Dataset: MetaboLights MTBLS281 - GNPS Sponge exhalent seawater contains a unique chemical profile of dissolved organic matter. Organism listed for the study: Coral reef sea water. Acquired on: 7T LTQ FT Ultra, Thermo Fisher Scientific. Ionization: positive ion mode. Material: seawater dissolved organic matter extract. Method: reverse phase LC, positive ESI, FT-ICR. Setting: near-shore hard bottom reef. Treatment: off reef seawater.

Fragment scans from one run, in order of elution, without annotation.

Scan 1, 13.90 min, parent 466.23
mass/charge  Relative
321.253  3
339.060  3
344.131  2
344.736  11
374.128  3
378.379  2
386.318  4
387.397  2
402.308  3
403.060  9
405.043  4
411.994  3
413.133  3
419.353  3
420.112  9
421.128  14
421.897  4
423.047  2
429.139  11
430.270  17
430.949  29
434.088  5
434.896  4
438.268  2
447.264  27
448.161  100
449.105  79
457.441  3

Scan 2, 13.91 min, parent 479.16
mass/charge  Relative
351.062  3
415.102  3
418.936  2
433.147  4
434.254  3
435.083  4
442.042  43
443.029  33
460.012  100
460.982  81
462.090  2

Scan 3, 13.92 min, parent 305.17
mass/charge  Relative
191.045  2
199.152  2
202.952  3
207.092  3
217.144  3
227.016  3
231.086  4
241.055  8
243.142  2
245.082  10
247.134  4
259.098  18
260.127  3
261.053  10
262.999  5
269.112  16
273.107  5
277.104  7
286.206  10
287.020  100
288.012  5

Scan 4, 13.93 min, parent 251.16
mass/charge  Relative
149.156  2
163.091  3
177.105  5
187.075  5
189.144  2
191.107  6
205.085  11
207.101  6
209.221  4
215.116  10
223.120  6
231.990  2
233.082  100
233.848  4

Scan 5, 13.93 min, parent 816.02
mass/charge  Relative
399.172  5
489.284  10
546.241  8
565.005  9
589.133  13
595.820  10
623.088  5
685.288  6
688.485  7
699.490  7
735.424  10
736.692  7
749.684  8
752.966  8
757.288  9
761.232  9
768.807  6
771.249  37
772.166  12
775.956  10
779.118  16
779.910  10
780.815  7
786.038  8
797.238  100
798.169  64
802.242  7
806.152  13

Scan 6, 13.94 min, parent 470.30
mass/charge  Relative
213.234  2
215.086  4
281.052  6
284.124  2
299.110  32
343.206  2
345.367  2
347.159  3
367.304  8
385.163  26
406.111  5
407.188  6
410.252  5
424.106  6
425.272  5
426.198  7
427.159  3
433.236  2
434.138  6
435.159  36
442.274  5
443.173  4
451.262  5
452.170  90
453.064  100
460.932  5

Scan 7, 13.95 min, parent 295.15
mass/charge  Relative
164.979  2
171.034  2
195.029  3
213.155  2
217.248  3
221.062  2
230.993  5
233.212  5
234.125  3
235.174  8
237.064  3
241.304  3
249.200  14
250.160  5
251.093  6
253.074  2
259.145  10
263.204  3
264.182  2
265.164  5
266.249  3
267.227  5
276.244  5
277.066  100
278.164  6

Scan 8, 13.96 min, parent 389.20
mass/charge  Relative
263.239  2
265.029  3
273.272  2
281.164  3
309.303  3
311.230  3
325.133  6
327.213  2
329.184  7
335.281  2
343.121  13
344.106  4
345.247  4
346.173  2
347.136  2
353.009  10
357.046  2
359.157  4
361.210  5
370.653  4
371.178  100
372.114  3

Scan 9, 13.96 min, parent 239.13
mass/charge  Relative
125.009  3
137.067  8
139.129  2
153.042  6
161.028  3
163.013  2
179.041  12
180.991  3
193.055  10
196.995  18
203.157  5
211.061  7
221.047  100

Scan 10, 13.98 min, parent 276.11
mass/charge  Relative
124.041  2
172.986  2
186.191  3
190.136  2
200.057  2
202.172  2
204.120  2
214.087  3
215.155  3
216.060  10
217.050  2
218.198  2
220.267  5
230.154  20
231.127  5
232.149  5
233.204  2
233.955  8
239.983  4
244.011  3
247.119  5
248.020  14
258.125  100
259.057  6
261.138  3

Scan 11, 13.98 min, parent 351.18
mass/charge  Relative
217.069  2
255.311  2
273.021  3
277.138  2
287.100  6
289.187  3
291.036  4
305.023  13
306.067  6
307.211  5
315.069  14
323.153  5
332.158  3
333.022  100
333.997  8

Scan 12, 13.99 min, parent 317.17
mass/charge  Relative
211.026  2
217.219  2
229.284  2
239.257  4
243.233  3
253.191  7
255.276  2
257.090  6
271.102  13
272.252  2
273.117  7
275.122  4
281.122  10
285.166  3
289.181  7
299.120  100
300.122  4

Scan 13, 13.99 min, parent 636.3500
mass/charge  Relative
356.318  5
367.204  5
454.233  5
455.220  5
473.344  7
504.546  6
521.184  5
527.197  5
570.661  4
574.153  8
575.278  6
576.082  5
582.353  5
583.420  15
589.448  7
590.376  10
592.172  12
595.333  6
596.508  6
599.608  4
600.315  17
601.195  8
604.189  8
612.283  9
617.610  8
618.241  100
619.109  43
627.370  12

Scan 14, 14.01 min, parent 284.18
mass/charge  Relative
210.076  9
220.200  2
224.161  5
238.092  4
239.055  100
240.164  3
240.936  2
247.959  4
252.200  3
255.184  2
256.071  7
257.251  3
266.068  36
267.041  17

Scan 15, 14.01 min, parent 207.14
mass/charge  Relative
122.923  5
147.122  7
149.063  5
150.911  12
161.053  9
163.048  4
164.981  9
171.111  4
179.026  10
189.089  100
189.999  3

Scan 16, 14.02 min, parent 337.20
mass/charge  Relative
217.218  2
231.125  2
256.974  3
259.304  3
263.004  2
273.275  3
277.138  8
278.215  6
281.151  3
283.189  3
291.094  17
292.097  6
293.197  5
301.046  20
305.100  4
309.273  4
319.098  100
320.075  9

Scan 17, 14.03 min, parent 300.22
mass/charge  Relative
173.960  4
208.151  2
226.099  44
240.168  100
254.099  2
264.195  3
282.076  14
283.081  4

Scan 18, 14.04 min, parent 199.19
mass/charge  Relative
80.914  4
92.920  8
94.945  3
96.962  3
104.924  5
107.066  4
111.117  2
120.999  8
121.942  2
123.155  7
139.022  2
147.087  17
149.091  100
153.034  5
157.050  8
157.969  5
163.098  5
167.108  2
171.120  8
181.050  53
182.007  6

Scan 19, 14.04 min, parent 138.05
mass/charge  Relative
68.966  7
82.081  6
93.093  11
96.005  100
108.130  2
108.991  20
109.972  38
116.973  3
119.956  55
121.036  9
128.971  13

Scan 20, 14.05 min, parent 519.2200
mass/charge  Relative
263.252  2
331.078  5
357.232  3
390.301  3
401.298  3
419.084  2
436.794  4
439.207  3
447.145  3
449.111  3
455.114  4
457.080  3
459.227  3
473.123  6
474.317  9
475.222  8
482.158  2
483.096  15
484.059  4
487.201  4
491.403  4
500.241  11
501.105  100
502.068  19
510.260  2

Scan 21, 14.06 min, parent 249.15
mass/charge  Relative
139.018  2
145.062  2
161.030  3
165.040  2
171.049  3
175.143  3
185.059  6
187.242  4
189.087  9
191.103  4
192.958  4
203.039  22
205.026  5
205.876  2
207.040  7
213.062  8
220.125  2
221.066  6
228.060  3
230.994  100
232.046  4

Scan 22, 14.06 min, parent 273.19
mass/charge  Relative
138.099  2
145.906  6
147.096  3
162.005  4
180.008  3
212.095  24
213.130  100
215.127  2
227.118  10
229.184  4
231.124  5
245.144  6
255.116  35

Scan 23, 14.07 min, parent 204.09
mass/charge  Relative
125.932  52
137.924  9
143.970  2
146.960  14
148.003  5
158.092  3
159.013  2
162.012  5
163.030  2
168.008  38
176.027  78
185.986  100
187.016  5
189.195  6

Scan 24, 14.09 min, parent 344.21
mass/charge  Relative
129.978  3
137.166  2
148.012  7
179.210  2
212.063  10
213.127  3
218.066  3
284.143  100
298.155  25
299.199  5
300.234  2
308.218  2
326.134  16
327.143  6

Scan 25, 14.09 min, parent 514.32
mass/charge  Relative
215.006  12
347.206  2
391.253  3
450.005  3
455.023  2
468.271  2
470.155  3
471.319  2
476.187  2
478.170  8
479.194  71
496.154  30
497.164  100
505.255  2

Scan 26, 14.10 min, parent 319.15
mass/charge  Relative
203.126  3
217.205  4
219.167  3
231.166  3
241.149  5
245.207  6
255.229  8
257.066  5
259.075  10
261.020  3
263.005  3
265.064  2
273.056  22
275.105  8
277.158  5
283.076  20
287.084  3
291.167  7
301.084  100
301.938  4

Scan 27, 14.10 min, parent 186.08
mass/charge  Relative
60.026  6
88.052  2
95.877  3
98.071  4
125.931  35
126.885  4
130.075  6
137.965  5
140.101  7
142.037  6
143.980  24
158.070  6
167.987  100
168.994  6
171.111  4

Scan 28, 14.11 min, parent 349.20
mass/charge  Relative
202.982  2
215.181  2
221.043  7
252.954  2
257.084  2
261.132  3
267.175  2
271.113  4
275.148  3
285.088  9
287.060  4
289.076  7
291.084  2
303.092  16
304.185  4
305.149  5
307.094  2
313.056  14
317.049  4
321.112  6
330.147  4
331.106  100
332.089  8

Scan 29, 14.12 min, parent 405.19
mass/charge  Relative
220.939  2
241.235  3
258.906  2
277.125  4
285.011  3
287.048  3
296.962  4
299.226  2
312.957  4
317.242  2
323.377  2
325.056  3
341.063  7
343.219  5
345.088  5
351.209  4
358.360  3
359.067  7
360.153  5
361.206  6
363.120  2
369.133  23
373.138  5
386.212  7
387.107  100
388.068  13

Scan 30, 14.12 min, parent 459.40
mass/charge  Relative
276.932  2
315.160  2
331.027  5
332.132  3
342.176  2
377.119  3
379.211  5
394.986  4
396.183  4
397.158  9
399.151  3
401.257  2
403.246  3
405.289  2
413.202  12
414.121  3
414.855  2
415.372  8
416.138  5
417.386  2
423.116  18
427.188  3
429.180  2
431.206  3
441.095  100
442.251  21
450.071  3

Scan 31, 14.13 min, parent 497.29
mass/charge  Relative
215.124  6
381.056  2
391.218  3
398.190  2
399.904  3
414.993  4
434.012  2
435.264  3
451.126  7
452.045  6
453.266  4
456.118  3
461.137  13
462.121  7
469.251  3
470.235  2
479.088  100
480.083  18
488.110  8

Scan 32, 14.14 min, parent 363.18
mass/charge  Relative
193.196  2
235.071  4
245.137  2
258.969  2
263.141  2
265.062  3
271.100  2
283.203  5
285.014  4
299.090  8
301.284  4
303.140  7
305.174  2
309.193  4
317.103  16
318.109  7
319.108  6
321.186  4
327.192  19
331.081  4
335.186  3
344.190  13
345.108  100
346.100  9

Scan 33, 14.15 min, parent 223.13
mass/charge  Relative
111.088  3
125.061  4
134.994  3
136.997  2
139.161  4
147.118  4
149.100  10
151.113  2
153.120  3
159.136  6
163.144  27
164.178  4
165.119  11
167.044  5
176.986  31
177.865  2
179.150  6
180.141  2
181.120  9
182.008  3
187.142  4
191.171  2
195.096  29
202.060  3
204.182  3
205.074  100
206.042  7

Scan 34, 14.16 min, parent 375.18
mass/charge  Relative
207.254  2
257.026  2
269.136  3
283.148  4
285.159  3
293.074  3
295.246  3
297.155  4
311.097  9
312.167  3
313.142  9
315.264  7
317.133  3
321.243  5
328.219  7
329.109  17
330.188  7
331.139  13
332.314  4
338.079  2
339.155  22
342.682  2
343.182  3
347.153  5
356.162  22
357.111  100
358.104  13
375.180  4

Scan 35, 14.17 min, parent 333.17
mass/charge  Relative
199.091  2
204.984  2
214.963  2
217.038  2
223.242  2
227.179  3
235.050  3
241.104  3
245.115  4
251.095  2
253.131  3
255.195  3
259.089  3
261.113  2
269.262  9
271.084  5
273.056  8
277.091  4
279.114  3
287.089  23
289.092  10
291.048  4
297.122  21
301.039  3
305.101  3
315.135  100
316.085  5

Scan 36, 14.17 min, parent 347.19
mass/charge  Relative
205.260  3
231.218  2
241.081  2
251.200  2
259.072  4
265.080  3
268.976  4
272.907  5
283.060  7
285.259  6
287.076  5
289.191  2
290.910  2
301.259  17
302.269  4
303.080  4
305.189  3
311.148  21
314.981  4
319.114  7
328.120  2
329.066  100
330.229  5

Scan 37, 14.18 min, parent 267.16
mass/charge  Relative
157.056  2
189.070  3
203.164  3
207.054  5
209.121  8
221.062  11
223.012  100
224.944  4
231.062  10
235.161  4
239.058  7
249.038  87
249.940  5

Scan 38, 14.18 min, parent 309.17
mass/charge  Relative
163.118  3
181.002  2
195.188  3
199.162  3
203.108  2
221.131  3
225.152  2
227.163  3
231.233  2
233.170  2
235.184  2
245.197  8
249.088  8
263.062  17
264.204  6
265.158  4
265.975  2
267.103  5
273.171  16
277.040  5
281.034  10
290.051  4
291.075  100
292.013  6

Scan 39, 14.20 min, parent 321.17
mass/charge  Relative
199.245  3
215.066  3
229.097  2
233.094  4
239.114  3
243.026  3
247.046  3
257.201  9
259.189  3
261.098  7
263.178  3
265.162  3
267.115  3
275.093  17
276.200  3
277.094  4
279.117  4
285.120  14
288.997  2
291.056  3
293.122  5
303.113  100
304.140  5

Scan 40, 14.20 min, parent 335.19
mass/charge  Relative
253.155  4
257.195  4
271.210  6
273.005  4
275.080  3
277.104  2
281.156  3
289.107  18
290.164  2
291.166  4
293.199  3
299.034  18
303.164  3
307.086  4
316.291  3
317.111  100
318.147  5

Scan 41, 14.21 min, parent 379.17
mass/charge  Relative
259.297  3
287.076  3
289.034  4
290.141  3
291.046  2
301.069  3
303.056  2
305.128  3
314.984  7
317.249  6
319.135  4
321.037  3
325.159  3
333.093  18
334.083  8
335.183  7
337.096  3
343.112  20
347.235  3
351.191  4
360.266  10
361.090  100
362.116  8

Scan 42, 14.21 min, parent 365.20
mass/charge  Relative
259.156  2
286.219  4
287.208  2
291.131  3
301.193  7
303.018  2
305.151  7
311.255  4
319.189  15
320.196  9
323.279  2
329.113  18
337.013  3
346.213  20
347.119  100
348.047  15

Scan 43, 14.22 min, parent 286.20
mass/charge  Relative
90.030  3
137.095  5
159.941  6
161.155  2
179.095  2
226.135  100
227.022  3
230.164  2
240.193  10
240.996  4
242.083  3
244.126  2
258.160  3
268.079  19
269.110  9
271.167  3

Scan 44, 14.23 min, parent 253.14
mass/charge  Relative
108.966  2
161.149  3
165.026  3
175.109  2
189.160  3
193.200  7
195.035  4
197.068  5
207.091  11
208.055  3
208.986  5
211.014  3
217.199  8
225.039  7
234.105  5
235.021  100
236.072  5

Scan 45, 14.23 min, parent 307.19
mass/charge  Relative
149.041  3
187.234  2
195.125  2
207.060  6
219.132  3
233.151  2
243.104  3
245.188  3
247.198  9
248.108  3
249.071  5
253.068  3
261.110  14
262.156  3
263.120  7
265.061  4
271.188  17
275.223  3
279.081  7
288.182  7
289.089  100
290.117  11

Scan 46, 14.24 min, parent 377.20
mass/charge  Relative
285.084  4
299.129  4
300.940  2
313.059  6
315.130  4
316.023  2
317.184  7
322.968  3
330.181  3
331.201  17
332.092  6
333.102  4
341.099  15
344.980  3
349.045  4
358.095  14
359.050  100
360.049  11

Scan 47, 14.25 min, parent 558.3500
mass/charge  Relative
215.117  15
259.028  3
303.081  3
347.150  7
391.193  5
435.325  11
441.300  2
454.196  2
472.310  2
479.167  6
481.274  2
494.095  2
495.277  4
496.024  2
497.077  2
505.350  4
512.185  5
513.016  6
514.266  3
521.436  3
522.374  10
523.260  81
526.626  3
537.364  2
539.313  4
540.272  63
541.185  100
549.204  4

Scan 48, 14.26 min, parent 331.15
mass/charge  Relative
198.151  7
214.132  3
223.207  2
231.105  7
239.249  3
243.076  3
249.120  4
253.267  2
257.117  5
267.079  9
269.116  3
271.120  17
284.236  2
285.157  15
286.251  2
287.203  7
289.175  3
295.060  20
299.314  3
301.036  2
303.007  7
313.048  100
314.063  6

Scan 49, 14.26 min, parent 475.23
mass/charge  Relative
203.077  2
313.219  2
347.207  6
371.109  3
385.163  4
386.299  2
387.329  3
388.321  2
395.294  3
397.250  3
403.247  2
411.183  9
413.198  5
415.104  6
421.193  5
429.212  15
430.123  11
431.281  5
438.331  9
439.122  18
439.967  5
443.101  3
445.236  2
446.450  3
455.742  4
456.315  28
457.100  100
458.313  12

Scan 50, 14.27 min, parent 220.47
mass/charge  Relative
160.170  5
161.010  5
162.071  4
164.081  3
165.014  4
174.070  8
175.050  8
176.051  3
176.955  4
177.978  9
179.101  5
189.081  3
192.014  10
193.026  12
202.032  100
203.069  50
204.050  5

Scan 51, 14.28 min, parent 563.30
mass/charge  Relative
314.984  3
349.202  4
375.222  22
381.254  3
393.141  8
407.257  3
417.100  3
435.350  4
478.308  2
499.150  2
500.264  4
501.124  4
503.378  6
504.343  3
508.926  3
517.377  11
518.248  3
519.212  11
520.012  4
526.279  5
527.213  19
528.193  5
532.462  3
535.097  4
544.350  22
545.102  100
546.124  14
554.927  3
